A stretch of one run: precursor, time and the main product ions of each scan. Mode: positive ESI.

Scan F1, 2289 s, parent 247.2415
93.072  27
116.968  18
130.069  23
138.848  11
143.073  19
177.143  25
184.971  3
206.209  22
218.121  23
218.153  19
222.151  19
239.788  3
245.134  20
247.239  100

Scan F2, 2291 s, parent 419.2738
123.047  26
182.096  20
193.065  19
208.121  18
274.220  20
323.253  23
358.340  20
371.115  19
376.189  19
385.099  20
404.324  23
416.202  18
416.280  32
419.274  100

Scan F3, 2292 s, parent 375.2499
131.107  22
190.048  21
227.139  21
313.907  19
318.252  19
335.252  18
341.202  23
343.177  20
343.236  18
351.146  18
355.317  20
373.237  21
373.268  20
375.251  100

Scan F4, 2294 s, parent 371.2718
140.125  22
153.092  23
193.093  21
222.008  27
287.104  30
288.217  23
325.261  25
336.300  24
352.053  24
360.769  22
368.427  24
369.239  60
369.371  31
371.272  100

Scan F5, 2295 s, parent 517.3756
117.089  15
128.065  14
263.106  14
265.155  13
335.209  15
457.340  18
462.273  13
479.351  49
480.353  15
490.257  15
496.288  15
500.305  21
515.341  24
517.382  100

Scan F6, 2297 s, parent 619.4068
115.151  23
175.113  20
321.235  44
322.088  18
323.254  100
334.204  22
481.214  23
527.354  27
612.751  20
617.374  24
617.421  29
617.465  20
617.497  26
619.408  52

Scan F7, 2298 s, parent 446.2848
109.103  52
161.089  51
161.132  62
177.161  63
193.164  50
203.179  94
207.169  53
375.250  69
376.277  100
443.191  51
443.298  54
444.308  96
444.348  66
446.290  71

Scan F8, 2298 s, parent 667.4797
267.840  21
311.293  21
330.279  24
345.236  90
346.274  42
347.276  28
371.180  21
524.466  23
664.430  28
664.498  24
665.381  100
665.460  21
665.476  28
665.518  31

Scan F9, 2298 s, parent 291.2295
149.028  29
177.161  25
233.175  23
234.108  28
252.216  19
267.033  22
267.062  28
271.041  22
276.162  26
278.046  26
289.133  25
289.164  30
289.213  20
291.227  100

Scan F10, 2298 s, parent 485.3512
111.045  40
218.158  39
226.121  35
272.215  39
284.147  35
313.270  35
341.310  73
400.305  35
430.381  36
470.339  40
482.326  64
482.385  40
483.316  100
483.342  79

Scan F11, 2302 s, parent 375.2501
95.045  3
183.137  3
190.126  4
244.129  3
250.115  3
285.140  3
293.927  4
303.796  3
313.243  3
341.199  3
357.225  4
373.152  3
373.262  7
375.252  100

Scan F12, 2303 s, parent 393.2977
144.065  73
149.022  63
167.038  66
212.041  74
223.082  65
240.036  65
269.124  68
329.240  97
347.286  73
377.316  68
391.090  69
391.192  100
391.206  97
391.335  84

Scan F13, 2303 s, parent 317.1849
157.124  62
165.879  51
200.105  41
233.091  69
243.173  57
249.775  46
264.137  78
274.059  69
275.117  41
281.245  41
300.260  50
306.195  55
315.158  99
317.187  100

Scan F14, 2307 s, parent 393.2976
157.084  24
167.032  27
190.126  28
209.155  28
217.103  31
217.141  26
295.260  35
310.139  24
321.279  27
325.226  24
348.952  26
390.331  35
391.182  34
393.302  100

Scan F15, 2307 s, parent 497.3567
106.061  14
198.970  12
328.277  14
347.179  12
398.263  13
433.320  13
440.364  12
445.369  22
478.401  12
494.283  22
494.342  12
495.321  31
495.338  58
497.362  100

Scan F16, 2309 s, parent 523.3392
126.119  24
137.135  26
184.076  100
202.130  25
257.192  26
318.281  29
343.218  26
409.326  27
479.339  33
481.314  27
493.307  25
521.277  65
521.306  24
521.338  27

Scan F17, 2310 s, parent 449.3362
133.096  21
211.054  22
225.112  22
255.149  21
288.139  20
295.203  21
351.288  29
379.269  21
446.346  23
446.796  27
447.229  24
447.277  42
447.315  33
449.337  100

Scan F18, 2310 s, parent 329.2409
141.066  21
162.138  17
172.098  17
173.130  17
179.173  19
189.129  16
193.889  15
203.179  16
259.215  16
279.175  17
287.118  18
327.232  46
327.273  26
329.244  100

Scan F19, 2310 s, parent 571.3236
196.766  29
206.106  24
237.158  26
285.281  26
367.334  25
411.284  24
416.268  29
469.303  30
504.307  34
568.275  36
568.337  27
568.564  63
569.370  62
571.329  100

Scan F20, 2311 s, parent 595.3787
112.121  22
146.062  23
175.150  24
178.057  23
197.112  20
202.131  24
206.149  25
208.847  22
209.095  21
576.383  20
592.371  21
592.462  41
593.361  79
595.382  100

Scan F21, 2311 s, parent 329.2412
103.999  31
107.085  25
123.107  31
145.100  20
157.086  21
159.114  20
194.960  21
195.972  25
226.885  20
277.215  20
327.225  26
327.259  44
327.305  21
329.242  100

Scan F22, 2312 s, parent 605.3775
121.099  26
164.004  27
199.138  27
273.151  29
282.735  31
319.158  27
362.282  26
429.314  26
522.241  28
602.376  45
602.469  32
603.332  49
603.420  100
605.370  63

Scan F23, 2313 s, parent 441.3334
91.053  50
119.095  43
121.099  49
125.138  42
173.142  46
175.153  46
190.169  45
193.162  46
229.193  43
250.184  47
269.153  44
371.192  43
398.163  43
438.295  100

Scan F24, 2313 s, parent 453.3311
151.152  14
163.114  15
178.019  14
187.039  14
188.050  16
218.153  17
248.125  17
263.829  18
341.232  15
395.268  16
450.309  15
451.235  15
451.300  28
453.332  100

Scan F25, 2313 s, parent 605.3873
108.083  16
113.083  16
150.056  16
156.083  21
157.071  19
216.055  16
272.146  16
359.331  18
519.816  16
541.458  16
603.404  59
603.525  19
603.660  17
605.382  100

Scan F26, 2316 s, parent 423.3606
147.123  84
166.092  52
179.109  45
189.173  72
201.168  100
203.187  45
243.216  72
256.237  46
257.223  51
302.038  47
315.242  49
369.325  49
420.280  46
421.222  77

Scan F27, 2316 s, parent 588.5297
122.099  20
143.088  20
146.033  21
179.146  23
204.144  20
236.143  22
282.297  21
310.175  21
349.257  21
391.208  22
576.443  21
585.381  23
586.422  31
588.534  100

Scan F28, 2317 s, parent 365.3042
151.079  24
157.096  29
160.038  27
173.965  23
205.978  24
258.150  24
259.164  25
298.241  24
305.128  26
311.261  25
363.184  24
363.245  33
363.288  66
365.302  100

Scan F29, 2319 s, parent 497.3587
95.077  21
105.952  21
269.172  19
312.184  20
355.231  19
439.325  41
476.298  21
480.377  20
481.287  20
486.125  22
494.265  22
494.317  28
495.345  88
497.352  100

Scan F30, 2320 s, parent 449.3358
117.074  38
135.085  39
161.003  44
215.182  39
219.064  43
252.185  45
384.374  57
404.289  38
411.272  68
441.457  50
446.299  42
447.223  38
447.313  100
447.393  39

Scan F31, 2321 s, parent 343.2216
162.995  8
202.961  11
227.736  11
249.166  10
254.248  13
271.206  9
272.143  11
305.263  14
309.198  9
333.126  10
341.122  9
341.246  10
341.272  9
343.221  100

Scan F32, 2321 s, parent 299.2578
105.070  33
111.119  29
141.127  41
143.102  32
165.162  37
179.140  30
245.228  57
253.252  100
254.125  29
263.239  42
264.245  29
281.250  66
297.233  41
299.262  97

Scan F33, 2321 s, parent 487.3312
153.048  34
163.074  30
176.038  28
273.223  26
300.030  26
326.224  26
395.245  28
468.438  27
473.305  27
484.400  32
485.142  32
485.313  100
485.365  92
487.327  52

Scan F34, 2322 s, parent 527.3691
162.088  39
184.080  62
217.156  39
288.019  35
330.031  37
335.199  42
341.350  38
448.291  41
457.316  35
513.336  36
525.297  89
525.305  100
525.385  53
527.369  64

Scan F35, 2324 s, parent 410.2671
147.135  39
166.984  47
190.131  44
229.145  50
264.260  49
271.156  54
282.162  49
291.198  50
308.198  48
343.225  73
348.224  45
407.249  40
408.229  50
410.271  100

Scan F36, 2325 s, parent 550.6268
147.903  13
177.120  13
179.066  16
182.123  15
184.073  18
208.109  13
249.143  22
264.271  14
298.240  16
312.131  13
338.215  15
343.217  14
485.300  43
550.627  100

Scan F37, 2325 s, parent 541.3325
99.113  41
111.093  31
142.022  52
176.159  37
177.088  31
232.132  32
242.206  36
313.259  31
465.206  31
538.256  82
539.123  35
539.262  53
539.388  69
541.334  100

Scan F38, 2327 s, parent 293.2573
96.079  16
111.073  17
128.173  20
223.050  15
231.113  23
240.819  21
252.231  31
253.228  15
253.235  14
279.195  24
291.192  15
291.233  16
291.281  17
293.259  100

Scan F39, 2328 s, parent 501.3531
165.163  4
219.165  6
233.097  4
325.219  4
337.131  4
392.184  5
445.353  4
485.360  4
498.363  8
498.427  5
499.226  6
499.331  19
499.372  11
501.355  100

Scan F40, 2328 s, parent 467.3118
75.899  13
119.098  11
171.098  12
300.281  11
341.207  12
354.127  11
367.259  11
368.260  16
451.316  16
464.299  13
465.277  15
465.336  14
465.390  15
467.314  100

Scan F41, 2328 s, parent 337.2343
141.120  20
159.124  37
221.088  33
257.273  23
270.091  27
303.311  31
316.238  27
319.286  35
322.278  37
335.130  32
335.197  39
335.256  63
335.293  26
337.234  100

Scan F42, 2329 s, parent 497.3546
119.090  14
192.083  15
202.112  14
202.138  14
257.228  15
258.086  18
280.133  15
316.217  16
355.253  15
413.287  16
439.311  17
493.449  15
495.340  47
497.359  100

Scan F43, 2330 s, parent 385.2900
62.004  19
143.085  15
149.130  16
191.111  16
197.922  17
201.042  15
217.126  17
233.203  15
244.098  15
269.140  15
365.324  17
383.263  22
383.317  15
385.292  100

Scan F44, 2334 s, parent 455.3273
145.098  38
203.095  30
308.248  32
359.664  33
379.216  32
413.264  69
432.849  44
438.306  33
452.312  42
453.259  41
453.296  67
453.327  64
453.373  35
455.329  100

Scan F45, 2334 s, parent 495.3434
184.069  29
188.108  28
218.149  34
223.983  32
244.173  32
281.272  33
295.241  50
344.724  29
426.128  33
478.324  34
492.372  31
493.279  100
493.323  60
495.338  100

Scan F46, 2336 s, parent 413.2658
160.080  98
188.114  93
189.163  85
190.146  100
202.125  83
217.146  96
242.162  83
269.181  85
285.159  93
300.231  83
301.244  89
397.273  83
397.322  83
411.314  89

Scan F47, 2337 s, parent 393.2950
112.071  100
131.083  72
149.021  91
149.128  71
200.080  79
221.116  76
269.253  79
290.085  76
297.896  81
300.117  74
325.245  72
332.247  78
390.215  88
391.222  76

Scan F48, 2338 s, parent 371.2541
185.064  20
219.778  20
246.113  20
253.992  22
260.110  22
283.251  21
313.276  20
333.284  17
351.159  17
369.143  18
369.238  33
369.259  35
369.311  26
371.255  100

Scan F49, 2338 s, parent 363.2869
135.083  21
143.086  20
217.153  20
263.191  22
274.218  21
284.288  29
313.265  19
323.275  33
341.061  18
343.227  19
361.143  26
361.234  28
361.272  21
363.284  100

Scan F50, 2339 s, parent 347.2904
177.085  53
208.162  47
215.168  42
265.153  35
295.241  51
308.822  28
314.191  69
317.233  49
345.220  100
345.254  54

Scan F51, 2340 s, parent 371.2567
141.088  26
189.160  30
201.170  31
202.118  25
203.186  33
257.308  24
353.240  30
355.274  28
364.808  25
369.237  35
369.271  57
369.315  79
369.420  24
371.256  100

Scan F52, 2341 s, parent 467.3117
187.078  21
206.084  25
230.080  20
280.246  20
282.187  19
299.063  22
392.294  22
397.189  23
400.314  20
450.305  27
465.100  23
465.220  23
465.313  44
467.313  100

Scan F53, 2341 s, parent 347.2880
92.959  62
94.068  78
180.026  45
220.205  12
272.120  54
273.970  40
282.280  41
303.214  55
309.216  38
332.082  26
332.278  29
345.206  44
345.240  45
347.290  100

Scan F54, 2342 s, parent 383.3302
67.947  57
107.085  46
121.103  87
124.142  60
133.100  45
135.117  76
145.101  44
161.132  48
163.146  97
176.154  45
189.160  93
365.322  57
381.250  79
381.289  100

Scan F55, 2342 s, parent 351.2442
91.063  50
127.084  41
137.087  32
207.101  36
238.200  38
281.129  26
291.114  30
331.270  84
336.955  54
349.188  30
349.234  39
349.243  30
349.264  48
351.249  100

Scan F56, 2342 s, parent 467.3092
189.135  21
191.111  27
207.946  18
276.110  19
339.237  20
353.237  19
367.268  20
446.784  23
464.305  21
465.255  28
465.303  72
465.365  41
465.407  20
467.308  100

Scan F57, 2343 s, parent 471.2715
145.100  14
149.099  13
152.063  15
172.114  14
173.085  14
216.948  14
231.128  14
252.214  15
313.032  16
323.722  14
328.249  17
446.533  16
469.326  29
471.272  100

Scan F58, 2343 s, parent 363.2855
92.058  23
114.128  29
145.105  30
174.115  26
232.169  28
233.049  25
264.234  20
265.101  42
270.110  39
306.175  21
361.144  32
361.175  21
361.242  64
363.286  100

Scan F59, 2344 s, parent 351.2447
172.038  17
226.957  28
266.281  25
269.193  21
286.930  32
304.167  27
306.244  22
309.293  24
319.304  20
331.300  42
348.165  17
349.189  95
349.290  42
351.249  100

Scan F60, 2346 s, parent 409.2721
130.076  57
151.079  85
213.062  48
270.202  59
300.234  63
315.124  65
325.173  51
343.212  49
399.226  48
406.239  49
407.109  100
407.280  77
407.313  95
409.275  88

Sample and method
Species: Mus musculus
Mass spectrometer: maXis
Study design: Mass spectrometry of mouse samples from a maternal immune stimulation model of autism. Samples cover feces, intestine, cecum, brain and serum, plus plant feed and control runs.
Material: cecum
Title: Autism MIA mouse model 20140808
